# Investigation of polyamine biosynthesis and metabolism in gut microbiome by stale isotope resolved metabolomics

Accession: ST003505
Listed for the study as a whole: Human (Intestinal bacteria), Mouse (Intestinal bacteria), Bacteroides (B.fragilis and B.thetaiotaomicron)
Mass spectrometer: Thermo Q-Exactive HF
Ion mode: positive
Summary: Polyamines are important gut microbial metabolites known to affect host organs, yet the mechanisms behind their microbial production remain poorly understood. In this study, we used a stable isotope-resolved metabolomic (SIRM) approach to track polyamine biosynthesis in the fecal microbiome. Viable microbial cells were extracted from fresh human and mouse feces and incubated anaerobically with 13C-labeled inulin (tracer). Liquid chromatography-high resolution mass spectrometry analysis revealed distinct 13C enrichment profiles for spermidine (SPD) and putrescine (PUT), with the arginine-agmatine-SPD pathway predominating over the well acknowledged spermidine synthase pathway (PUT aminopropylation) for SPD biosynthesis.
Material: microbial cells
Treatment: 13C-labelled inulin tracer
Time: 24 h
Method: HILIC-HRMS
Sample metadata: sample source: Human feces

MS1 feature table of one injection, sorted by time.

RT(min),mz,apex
2.48,305.2680,1.6e5
2.48,424.2816,1.5e5
2.48,334.7290,1.4e5
2.48,675.6751,1.8e6
2.48,610.1834,2.3e5
2.49,355.3677,1.1e6
2.49,402.3936,1.4e5
2.49,363.2370,1.4e5
2.49,100.0760,1.1e6
2.49,72.0815,4.8e5
2.49,79.0218,4.7e5
2.49,103.1250,4.7e5
2.49,89.1078,3.2e5
2.49,176.0552,3.2e5
2.49,123.0404,2.1e5
2.49,100.0396,2.0e5
2.49,81.0704,1.7e5
2.49,95.0607,1.7e5
2.49,118.1227,1.7e5
2.49,179.0653,1.7e5
2.49,112.0871,1.6e5
2.49,178.0353,1.5e5
2.49,159.1127,1.4e5
2.50,294.8607,1.5e5
2.50,324.4196,1.4e5
2.52,120.0809,1.5e6
2.53,150.0670,4.1e5
2.54,418.1914,1.7e5
2.54,118.0500,1.4e5
2.54,384.4025,5.2e5
2.54,503.4202,2.8e5
2.54,611.1839,1.4e5
2.55,92.0027,1.6e5
2.56,150.0670,5.2e5
2.59,684.2018,1.5e5
2.59,175.0712,1.6e6
2.59,152.0737,7.7e5
2.59,194.0480,6.4e5
2.59,162.1123,6.1e5
2.59,157.0606,4.8e5
2.59,250.0506,4.4e5
2.59,177.1143,4.2e5
2.59,133.0317,3.5e5
2.59,175.1076,3.4e5
2.59,122.0812,3.3e5
2.59,262.2454,2.7e5
2.59,188.1755,2.3e5
2.59,196.0095,2.1e5
2.59,168.1599,2.1e5
2.59,245.1281,2.0e5
2.59,206.0891,2.0e5
2.59,305.2681,1.8e5
2.59,312.3255,1.7e5
2.59,198.1276,1.7e5
2.59,158.0447,1.5e5
2.59,258.1097,1.5e5
2.59,209.1031,1.4e5
2.60,680.4792,1.6e6
2.60,469.4357,9.1e5
2.60,268.1037,3.8e5
2.60,423.1468,3.3e5
2.60,337.3289,3.3e5
2.60,137.0547,1.6e5
2.60,273.0028,1.6e5
2.60,350.3260,1.5e5
2.64,146.1174,2.0e6
2.64,112.0871,1.5e5
2.64,195.1214,1.3e5
2.64,150.0582,1.6e6
2.64,150.0670,9.3e5
2.64,152.0737,8.1e5
2.64,88.1125,6.4e5
2.64,127.0502,5.2e5
2.64,103.1250,4.3e5
2.64,517.4207,4.1e5
2.64,153.0770,3.7e5
2.64,160.1717,3.0e5
2.64,181.0719,2.8e5
2.64,546.3056,2.8e5
2.64,84.0449,2.6e5
2.64,151.0703,2.0e5
2.64,90.0918,2.0e5
2.64,226.0200,2.0e5
2.64,794.5470,1.9e5
2.64,121.0860,1.6e5
2.64,134.0632,1.6e5
2.64,264.2528,1.4e5
2.64,158.1538,1.3e5
2.66,86.0969,1.7e6
2.67,547.3088,1.4e5
2.67,373.0974,1.3e5
2.69,86.0969,2.0e6
2.69,80.0500,1.8e6
2.69,102.1012,2.1e5
2.72,86.0969,1.8e6
2.72,139.0501,4.3e5
2.75,80.0500,1.7e6
2.77,130.0498,1.8e6
2.77,242.2111,2.7e5
2.77,647.6439,1.5e5
2.77,338.3242,1.5e5
2.78,149.0636,7.4e5
2.78,152.0737,6.8e5
2.79,102.1011,2.5e5
2.79,130.0498,1.4e6
2.83,128.0721,1.3e5
2.83,80.0500,1.7e6
2.83,372.1006,1.8e5
2.85,130.0498,1.2e6
2.88,80.0501,1.5e6
2.89,764.5728,1.0e6
2.89,358.3673,5.2e5
2.89,374.3621,2.4e5
2.89,766.5795,2.0e5
2.89,708.5105,5.1e5
2.89,219.1336,1.4e5
2.90,765.5761,5.8e5
2.92,80.0500,1.6e6
2.92,86.0605,1.0e6
2.92,663.4524,8.8e5
2.92,174.1487,2.9e5
2.93,152.0736,4.8e5
2.93,128.0723,2.5e5
2.93,359.3708,1.3e5
2.94,123.0553,7.4e5
2.95,130.0499,9.8e5
2.95,86.0605,1.2e6
2.97,647.4577,1.8e5
2.97,330.3361,9.8e5
2.97,758.2203,1.5e5
3.00,80.0501,1.5e6
3.01,123.0553,1.2e6
3.01,331.3394,2.5e5
3.01,236.1216,2.5e5
3.02,300.2165,6.7e5
3.02,251.1498,3.7e5
3.02,185.1283,3.6e5
3.02,138.0911,1.4e5
3.05,133.0858,1.5e6
3.05,100.0760,1.2e6
3.05,371.1006,3.9e5
3.05,88.0220,1.4e5
3.05,235.1185,2.2e6
3.05,136.0214,1.7e6
3.05,134.0269,1.4e6
3.05,86.0969,7.3e5
3.05,128.0722,5.7e5
3.05,152.0736,4.8e5
3.05,146.0269,3.7e5
3.05,124.0393,2.7e5
3.05,322.2946,2.7e5
3.05,192.0241,2.1e5
3.05,148.0425,1.9e5
3.05,279.2718,1.6e5
3.05,350.3258,1.5e5
3.05,121.0859,1.4e5
3.05,301.2199,1.4e5
3.07,74.0971,1.7e6
3.09,103.1250,1.6e5
3.10,202.1799,1.7e6
3.10,134.0269,1.6e6
3.11,152.0736,2.6e5
3.14,100.0760,5.7e5
3.16,74.0971,1.6e6
3.17,136.0214,1.4e6
3.19,73.0654,1.2e6
3.19,100.0761,1.1e6
3.19,88.0761,6.0e5
3.19,79.0218,4.0e5
3.19,103.1249,2.1e5
3.21,134.0269,9.3e5
3.21,203.1833,1.8e5
3.23,134.0269,9.3e5
3.25,136.0214,8.9e5
3.27,74.0970,1.5e6
3.27,102.1245,2.6e5
3.29,74.0970,2.2e6
3.29,103.1250,1.8e5
3.32,102.1243,2.1e5
3.34,136.0213,9.7e5
3.35,86.0605,1.2e6
3.35,302.3049,7.4e5
3.35,128.0721,7.1e5
3.35,128.9534,2.6e5
3.35,124.0587,1.5e5
3.35,144.9273,1.6e5
3.37,136.0214,1.1e6
3.37,127.0687,1.6e5
3.39,73.0654,1.0e6
3.39,88.0761,5.1e5
3.40,303.3083,1.4e5
3.41,74.0607,1.6e6
3.43,74.0971,2.0e6
3.43,318.2998,3.2e5
3.45,64.0165,1.3e5
3.45,136.0214,1.4e6
3.45,134.0269,1.1e6
3.45,128.0721,7.7e5
3.47,134.0269,9.4e5
3.53,134.0269,1.0e6
3.54,74.0971,1.9e6
3.54,136.0214,1.3e6
3.54,118.1227,8.0e5
3.54,88.0762,5.4e5
3.56,136.0214,1.5e6
3.56,134.0269,1.0e6
3.56,275.2771,4.1e5
3.56,184.1694,2.1e5
3.56,115.0867,2.0e5
3.57,141.1133,1.6e5
3.60,124.0870,1.5e5
3.62,80.0500,8.8e5
3.66,80.0501,9.2e5
3.66,296.2580,4.5e5
3.66,298.2736,1.8e5
3.66,280.2631,1.8e5
3.70,80.0501,7.7e5
3.74,122.0965,3.1e5
3.80,136.0214,1.1e6
3.84,118.1227,1.5e6
3.84,246.2424,5.8e5
3.84,174.1487,3.1e5
3.84,101.0713,1.5e5
3.85,80.0500,8.5e5
3.87,136.0214,8.6e5
3.89,279.1696,1.6e5
3.94,245.1856,6.6e5
3.94,262.2373,2.1e5
3.96,221.1695,1.8e6
3.96,136.0214,9.5e5
3.96,130.0862,8.7e5
3.96,138.0912,3.5e5
3.96,90.0554,2.8e5
3.96,313.1753,1.3e5
3.99,218.2112,1.2e6
3.99,239.1386,8.7e5
3.99,316.2226,2.1e5
3.99,441.3316,2.0e5
3.99,263.1421,1.7e5
3.99,256.1652,1.5e5
4.02,111.0555,1.2e6
4.02,265.1543,2.5e5
4.03,246.2060,8.3e5
4.03,151.0963,1.6e5
4.04,248.2216,6.2e5
4.05,249.1264,3.2e5
4.05,302.2068,2.9e5
4.05,318.1809,1.5e5
4.05,165.1021,1.5e5
4.05,272.2942,1.5e5
4.05,302.1957,1.7e6
4.05,217.1543,1.4e6
4.05,253.1178,1.1e6
4.05,124.0393,1.1e6
4.05,281.1492,9.7e5
4.05,221.0956,8.8e5
4.05,295.1647,6.8e5
4.05,148.0425,6.3e5
4.05,72.0814,4.9e5
4.05,236.1156,4.8e5
4.05,269.1063,3.9e5
4.05,195.1433,3.9e5
4.05,192.1333,3.5e5
4.05,345.1439,2.9e5
4.05,283.1285,2.9e5
4.05,332.2173,2.4e5
4.05,328.2225,2.3e5
4.05,193.1367,1.9e5
4.05,132.0113,1.8e5
4.05,211.1185,1.7e5
4.05,181.0757,1.5e5
4.05,196.1467,1.4e5
4.05,299.3052,1.3e5
4.05,223.1471,1.3e5
4.06,83.0609,1.6e6
4.06,167.0925,1.6e6
4.06,131.1178,1.5e6
4.06,103.1314,1.4e6
4.06,86.0969,1.2e6
4.06,88.0220,1.1e6
4.06,175.1075,1.1e6
4.06,331.1970,1.0e6
4.06,312.1913,9.7e5
4.06,205.1180,9.2e5
4.06,161.0919,7.9e5
4.06,117.1023,7.3e5
4.06,223.1073,5.9e5
4.06,147.0762,5.6e5
4.06,100.0760,5.5e5
4.06,170.0921,5.2e5
4.06,218.1748,4.6e5
4.06,222.1437,4.3e5
4.06,206.1489,4.0e5
4.06,150.1123,3.9e5
4.06,69.0454,3.9e5
4.06,125.0710,3.9e5
4.06,237.0904,3.6e5
4.06,204.1229,3.5e5
4.06,360.1913,3.3e5
4.06,143.1177,3.1e5
4.06,146.0599,3.0e5
4.06,237.1339,2.8e5
4.06,90.0918,2.8e5
4.06,267.1335,2.7e5
4.06,113.0711,2.5e5
4.06,313.2845,2.5e5
4.06,148.0966,2.5e5
4.06,162.0759,2.5e5
4.06,181.0968,2.3e5
4.06,245.0951,2.2e5
4.06,368.1600,2.1e5
4.06,243.1336,1.8e5
4.06,135.0260,1.8e5
4.06,236.1591,1.8e5
4.06,373.2440,1.8e5
4.06,140.0816,1.8e5
4.06,59.0612,1.6e5
4.06,100.0872,1.6e5
4.06,188.1279,1.6e5
4.06,439.2906,1.5e5
4.06,329.1489,1.5e5
4.06,102.1250,1.4e5
4.06,470.2967,1.4e5
4.06,127.0865,1.3e5
4.06,227.1386,1.3e5
4.07,258.1696,2.0e6
4.07,366.2130,1.8e6
4.07,326.2069,1.7e6
4.07,86.0605,1.6e6
4.07,276.1339,1.3e6
4.07,279.1335,1.1e6
4.07,79.0218,1.1e6
4.07,127.0687,9.5e5
4.07,290.1706,9.0e5
4.07,286.1757,7.7e5
4.07,263.1383,7.5e5
4.07,343.1970,7.4e5
4.07,303.1132,7.3e5
4.07,126.0655,7.3e5
4.07,385.2439,7.1e5
4.07,288.1913,5.7e5
4.07,274.1757,5.7e5
4.07,139.0500,5.3e5
4.07,345.2127,5.3e5
4.07,238.1182,5.1e5
4.07,304.1864,4.6e5
4.07,302.1495,4.5e5
4.07,233.9708,4.4e5
4.07,247.1109,4.3e5
4.07,144.0654,4.0e5
4.07,97.0400,4.0e5
4.07,146.1538,4.0e5
4.07,143.0814,3.6e5
4.07,305.1198,3.5e5
4.07,304.1165,3.4e5
4.07,199.1076,3.0e5
4.07,217.0098,2.9e5
4.07,157.0970,2.7e5
4.07,188.1392,2.6e5
4.07,121.0397,2.5e5
4.07,302.1098,2.4e5
4.07,404.2170,2.4e5
4.07,440.2499,2.3e5
4.07,170.0810,2.2e5
4.07,294.1445,2.2e5
4.07,306.1444,2.2e5
4.07,89.0714,2.1e5
4.07,201.1231,2.1e5
4.07,378.2017,1.9e5
4.07,102.1244,1.9e5
4.07,262.1182,1.8e5
4.07,316.1752,1.7e5
4.07,315.0428,1.7e5
4.07,155.0813,1.7e5
4.07,214.1096,1.6e5
4.07,257.1026,1.4e5
4.07,214.0495,1.4e5
4.07,306.1232,1.4e5
4.07,162.0581,1.4e5
4.07,316.1288,1.4e5
4.07,338.1702,1.3e5
4.07,376.1864,1.3e5
4.07,172.0247,1.3e5
4.07,407.1923,1.3e5
4.07,191.0483,1.3e5
4.07,137.0457,1.3e5
4.07,242.1494,8.6e5
4.07,317.1814,7.9e5
4.07,428.2497,5.7e5
4.07,576.3498,4.8e5
4.07,359.2282,3.8e5
4.07,652.4017,3.7e5
4.07,361.2074,2.9e5
4.07,318.2017,2.4e5
4.07,387.2231,2.3e5
4.07,326.1818,2.3e5
4.07,280.1288,2.1e5
4.07,730.4140,2.1e5
4.07,285.1341,1.7e5
4.07,275.1709,1.7e5
